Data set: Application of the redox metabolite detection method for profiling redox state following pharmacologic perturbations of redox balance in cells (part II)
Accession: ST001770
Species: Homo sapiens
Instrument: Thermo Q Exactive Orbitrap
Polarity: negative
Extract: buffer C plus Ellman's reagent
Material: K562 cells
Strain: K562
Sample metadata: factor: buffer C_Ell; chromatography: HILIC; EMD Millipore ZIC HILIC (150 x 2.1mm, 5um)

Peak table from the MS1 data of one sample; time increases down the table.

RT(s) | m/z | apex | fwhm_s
1172 | 520.731 | 1.4e5 | 7
1172 | 602.677 | 1.3e5 | 8
1173 | 182.931 | 9.6e5 | 24
1173 | 94.981 | 7.8e5 | 24
1173 | 342.826 | 7.4e5 | 10
1173 | 398.793 | 3.9e5 | 11
1173 | 480.738 | 3.7e5 | 10
1173 | 200.942 | 2.6e5 | 24
1173 | 140.940 | 2.0e5 | 24
1173 | 80.965 | 1.8e5 | 30
1173 | 536.704 | 1.8e5 | 8
1173 | 580.696 | 9.6e4 | 12
1173 | 604.675 | 6.6e4 | 7
1173 | 522.728 | 6.5e4 | 8
1173 | 98.025 | 5.9e4 | 31
1174 | 538.703 | 7.0e4 | 8
1175 | 618.653 | 1.9e5 | 8
1177 | 414.766 | 7.7e5 | 22
1177 | 636.624 | 1.6e5 | 20
1177 | 774.540 | 8.1e4 | 33
1177 | 194.908 | 7.3e4 | 22
1177 | 756.566 | 7.0e4 | 11
1177 | 696.628 | 6.7e4 | 17
1177 | 124.040 | 6.4e4 | 26
1179 | 496.712 | 6.2e5 | 20
1179 | 320.844 | 3.0e5 | 17
1179 | 598.668 | 1.6e5 | 16
1179 | 337.821 | 1.3e5 | 16
1179 | 98.949 | 9.4e4 | 9
1179 | 362.796 | 6.4e4 | 11
1179 | 114.980 | 5.9e4 | 30
1181 | 458.756 | 1.5e5 | 22
1182 | 117.963 | 3.1e5 | 26
1182 | 634.626 | 2.6e5 | 18
1182 | 596.669 | 2.3e5 | 17
1182 | 552.678 | 2.0e5 | 20
1182 | 116.964 | 1.9e5 | 28
1182 | 116.963 | 1.7e5 | 24
1182 | 236.871 | 1.5e5 | 17
1182 | 392.785 | 1.5e5 | 18
1182 | 734.583 | 1.4e5 | 17
1182 | 300.860 | 1.3e5 | 15
1182 | 554.678 | 1.1e5 | 15
1182 | 420.800 | 1.1e5 | 12
1182 | 926.426 | 1.1e5 | 22
1182 | 772.540 | 1.1e5 | 35
1182 | 200.909 | 9.0e4 | 20
1182 | 134.970 | 8.3e4 | 24
1182 | 654.596 | 8.3e4 | 20
1182 | 322.842 | 8.2e4 | 14
1182 | 280.850 | 7.3e4 | 7
1182 | 242.895 | 6.9e4 | 20
1182 | 202.902 | 6.8e4 | 9
1182 | 334.839 | 6.7e4 | 14
1183 | 436.774 | 1.0e6 | 17
1183 | 416.764 | 2.9e5 | 18
1184 | 338.816 | 9.7e5 | 17
1184 | 216.916 | 9.3e5 | 24
1184 | 476.728 | 3.5e5 | 15
1184 | 89.024 | 2.5e5 | 141
1184 | 788.515 | 1.9e5 | 17
1184 | 570.651 | 1.8e5 | 17
1184 | 218.914 | 1.6e5 | 20
1184 | 712.601 | 1.6e5 | 20
1184 | 434.736 | 1.4e5 | 17
1184 | 99.009 | 1.3e5 | 68
1184 | 674.646 | 1.3e5 | 15
1184 | 888.472 | 1.3e5 | 24
1184 | 232.905 | 1.2e5 | 30
1184 | 141.974 | 1.0e5 | 20
1184 | 850.516 | 9.8e4 | 20
1184 | 910.452 | 9.6e4 | 30
1184 | 340.814 | 9.5e4 | 15
1184 | 736.582 | 9.2e4 | 15
1184 | 396.797 | 9.0e4 | 18
1184 | 310.838 | 8.8e4 | 14
1184 | 872.496 | 8.7e4 | 13
1184 | 116.954 | 8.1e4 | 20
1184 | 636.689 | 7.8e4 | 17
1184 | 754.557 | 7.2e4 | 9
1184 | 638.622 | 6.3e4 | 7
1184 | 460.755 | 5.9e4 | 17
1186 | 74.968 | 7.2e5 | 28
1186 | 612.645 | 5.6e5 | 19
1186 | 172.926 | 4.8e5 | 22
1186 | 260.906 | 3.9e5 | 20
1186 | 118.964 | 3.2e5 | 24
1186 | 536.730 | 2.4e5 | 17
1186 | 750.559 | 2.2e5 | 17
1186 | 314.851 | 1.5e5 | 34
1186 | 616.641 | 1.4e5 | 12
1186 | 928.424 | 1.2e5 | 20
1186 | 236.851 | 1.1e5 | 16
1186 | 714.600 | 1.1e5 | 17
1186 | 676.645 | 1.0e5 | 12
1186 | 478.726 | 8.3e4 | 12
1186 | 852.515 | 7.8e4 | 13
1186 | 210.882 | 7.4e4 | 17
1186 | 418.763 | 7.2e4 | 14
1186 | 692.592 | 6.5e4 | 17
1187 | 474.730 | 7.8e5 | 16
1187 | 650.600 | 3.8e5 | 20
1187 | 614.643 | 3.5e5 | 19
1187 | 576.685 | 9.3e4 | 16
1188 | 298.862 | 4.9e5 | 20
1188 | 438.772 | 4.7e5 | 16
1188 | 254.872 | 4.4e5 | 20
1188 | 240.858 | 3.5e5 | 20
1188 | 568.653 | 3.4e5 | 20
1188 | 115.076 | 3.2e5 | 80
1188 | 296.824 | 2.9e5 | 15
1188 | 574.687 | 2.3e5 | 15
1188 | 378.770 | 2.0e5 | 17
1188 | 116.956 | 1.8e5 | 17
1188 | 516.682 | 1.8e5 | 13
1188 | 177.932 | 1.5e5 | 22
1188 | 752.558 | 1.4e5 | 24
1188 | 398.819 | 1.3e5 | 14
1188 | 790.513 | 1.1e5 | 24
1188 | 890.469 | 1.1e5 | 22
1188 | 256.870 | 1.0e5 | 11
1188 | 174.924 | 8.8e4 | 20
1188 | 262.904 | 8.3e4 | 5
1188 | 150.960 | 7.9e4 | 24
1188 | 272.838 | 7.7e4 | 13
1188 | 190.892 | 5.9e4 | 24
1188 | 158.912 | 5.9e4 | 13
1190 | 172.917 | 1.7e5 | 41
1190 | 254.863 | 1.4e5 | 23
1190 | 97.984 | 1.1e5 | 22
1190 | 98.949 | 8.8e4 | 13
1190 | 912.451 | 8.3e4 | 22
1190 | 440.771 | 6.6e4 | 21
1190 | 572.650 | 6.6e4 | 15
1190 | 394.783 | 6.5e4 | 17
1190 | 340.830 | 6.0e4 | 21
1190 | 256.236 | 5.9e4 | 13
1197 | 94.993 | 4.4e5 | 28
1197 | 294.135 | 7.8e4 | 33
1197 | 220.147 | 6.8e4 | 33
1199 | 94.981 | 7.0e5 | 17
1201 | 129.092 | 1.5e5 | 94
1203 | 116.964 | 6.7e4 | 15
1206 | 235.122 | 3.1e5 | 76
1206 | 221.155 | 8.5e4 | 47
1206 | 224.166 | 6.5e4 | 39
1210 | 618.653 | 8.5e4 | 15
1210 | 536.704 | 8.3e4 | 14
1210 | 344.824 | 5.9e4 | 19
1210 | 400.791 | 5.8e4 | 15
1211 | 480.738 | 1.4e5 | 15
1212 | 94.981 | 6.8e5 | 15
1212 | 398.793 | 1.9e5 | 18
1217 | 260.880 | 3.1e5 | 25
1217 | 342.826 | 2.4e5 | 23
1217 | 464.764 | 8.5e4 | 18
1217 | 298.877 | 8.1e4 | 25
1218 | 382.819 | 1.1e5 | 21
1221 | 91.022 | 7.2e5 | 9
1225 | 100.986 | 3.9e5 | 11
1228 | 115.077 | 2.7e5 | 15
1228 | 326.852 | 1.6e5 | 23
1228 | 366.845 | 7.7e4 | 26
1230 | 91.022 | 7.3e5 | 11
1230 | 216.931 | 8.0e4 | 33
1232 | 94.981 | 6.2e5 | 22
1234 | 99.009 | 1.1e5 | 15
1241 | 91.022 | 7.4e5 | 15
1243 | 100.986 | 3.4e5 | 7
1243 | 122.968 | 1.8e5 | 28
1249 | 100.986 | 3.5e5 | 13
1252 | 143.108 | 4.9e5 | 11
